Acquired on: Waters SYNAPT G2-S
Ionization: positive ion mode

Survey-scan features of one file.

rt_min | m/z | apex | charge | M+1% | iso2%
18.14 | 564.3558 | 1.5e3 | - | - | -
18.14 | 431.0843 | 1.4e3 | - | - | -
18.14 | 644.4916 | 1.1e3 | - | - | -
18.14 | 652.4138 | 1.1e3 | - | - | -
18.14 | 600.4601 | 1.0e3 | - | - | -
18.14 | 745.5451 | 8.8e2 | - | - | -
18.14 | 817.6517 | 8.6e2 | - | - | -
18.14 | 540.1602 | 7.3e2 | - | - | -
18.14 | 431.3916 | 6.4e2 | - | - | -
18.14 | 740.4655 | 6.3e2 | - | - | -
18.14 | 849.7784 | 6.0e2 | - | - | -
18.20 | 124.0869 | 1.9e3 | - | - | -
18.20 | 227.1830 | 1.8e3 | - | - | -
18.20 | 710.2027 | 1.7e3 | - | - | -
18.20 | 476.3053 | 1.6e3 | - | - | -
18.20 | 206.1175 | 1.4e3 | - | - | -
18.20 | 199.1810 | 9.5e2 | - | - | -
18.20 | 324.9857 | 7.9e2 | - | - | -
18.20 | 299.1617 | 7.8e2 | - | - | -
18.20 | 577.3682 | 6.8e2 | - | - | -
18.20 | 101.0598 | 6.1e2 | - | - | -
18.20 | 578.1234 | 5.8e2 | - | - | -
18.20 | 236.2005 | 5.8e2 | - | - | -
18.20 | 621.3929 | 5.8e2 | - | - | -
18.20 | 832.6295 | 5.5e2 | - | - | -
18.26 | 241.2349 | 2.0e3 | - | - | -
18.26 | 841.6648 | 1.2e3 | - | - | -
18.26 | 751.5240 | 1.2e3 | - | - | -
18.26 | 228.1016 | 1.1e3 | - | - | -
18.26 | 238.1803 | 9.6e2 | - | - | -
18.26 | 827.6480 | 7.3e2 | - | - | -
18.26 | 305.1853 | 7.0e2 | - | - | -
18.26 | 795.7197 | 6.8e2 | - | - | -
18.26 | 269.2641 | 6.7e2 | - | - | -
18.26 | 389.3953 | 6.5e2 | - | - | -
18.26 | 564.6037 | 4.6e2 | - | - | -
18.34 | 296.2941 | 2.3e3 | - | - | -
18.34 | 237.1960 | 2.2e3 | - | - | -
18.34 | 415.2519 | 1.7e3 | - | - | -
18.34 | 210.1569 | 1.4e3 | - | - | -
18.34 | 210.1855 | 1.3e3 | - | - | -
18.34 | 175.1328 | 1.1e3 | - | - | -
18.34 | 313.3204 | 9.6e2 | - | - | -
18.34 | 848.7552 | 9.3e2 | - | - | -
18.34 | 813.6148 | 7.2e2 | - | - | -
18.34 | 764.6393 | 5.2e2 | - | - | -
18.40 | 283.1746 | 1.7e3 | - | - | -
18.40 | 380.2940 | 1.3e3 | - | - | -
18.40 | 407.3349 | 1.1e3 | - | - | -
18.40 | 374.3398 | 1.1e3 | - | - | -
18.40 | 207.1851 | 9.4e2 | - | - | -
18.40 | 672.5224 | 8.8e2 | - | - | -
18.40 | 684.5594 | 7.6e2 | - | - | -
18.40 | 830.6647 | 6.8e2 | - | - | -
18.40 | 644.4513 | 6.1e2 | - | - | -
18.40 | 844.6899 | 5.0e2 | - | - | -
18.40 | 724.5113 | 4.8e2 | - | - | -
18.48 | 322.2113 | 1.6e3 | - | - | -
18.48 | 432.2782 | 1.3e3 | - | - | -
18.48 | 824.7593 | 1.2e3 | - | - | -
18.48 | 546.3968 | 1.2e3 | - | - | -
18.48 | 696.4331 | 1.1e3 | - | - | -
18.48 | 325.2111 | 1.1e3 | - | - | -
18.48 | 740.4557 | 9.4e2 | - | - | -
18.48 | 318.2787 | 8.5e2 | - | - | -
18.48 | 349.3283 | 8.5e2 | - | - | -
18.48 | 843.6689 | 7.8e2 | - | - | -
18.48 | 185.1658 | 6.9e2 | - | - | -
18.48 | 801.2428 | 6.2e2 | - | - | -
18.48 | 311.2673 | 6.1e2 | - | - | -
18.54 | 371.2261 | 2.3e3 | - | - | -
18.54 | 732.5417 | 1.1e3 | - | - | -
18.54 | 516.5401 | 7.9e2 | - | - | -
18.54 | 411.3724 | 7.9e2 | - | - | -
18.54 | 590.4234 | 7.1e2 | - | - | -
18.54 | 680.4779 | 7.0e2 | - | - | -
18.54 | 839.6291 | 6.2e2 | - | - | -
18.54 | 314.2833 | 5.3e2 | - | - | -
18.54 | 279.2049 | 5.2e2 | - | - | -
18.54 | 158.1908 | 5.1e2 | - | - | -
18.63 | 706.1341 | 1.5e3 | - | - | -
18.63 | 750.5088 | 1.1e3 | - | - | -
18.63 | 551.3251 | 8.5e2 | - | - | -
18.63 | 150.1130 | 5.1e2 | - | - | -
18.69 | 241.2704 | 1.2e3 | - | - | -
18.69 | 477.3011 | 6.8e2 | - | - | -
18.69 | 151.1225 | 4.4e2 | - | - | -
18.75 | 225.1956 | 1.0e3 | - | - | -
18.75 | 817.6730 | 1.0e3 | 1 | 63 | -
18.75 | 815.6296 | 9.3e2 | - | - | -
18.75 | 495.2624 | 8.6e2 | - | - | -
18.75 | 759.5611 | 7.1e2 | - | - | -
18.75 | 814.6374 | 6.9e2 | - | - | -
18.75 | 198.1849 | 6.8e2 | - | - | -
18.75 | 615.4923 | 6.0e2 | - | - | -
18.75 | 520.1405 | 5.9e2 | - | - | -
18.75 | 335.1663 | 5.7e2 | - | - | -
18.83 | 652.4057 | 1.2e3 | - | - | -
18.83 | 195.1199 | 1.1e3 | - | - | -
18.83 | 752.6412 | 8.3e2 | - | - | -
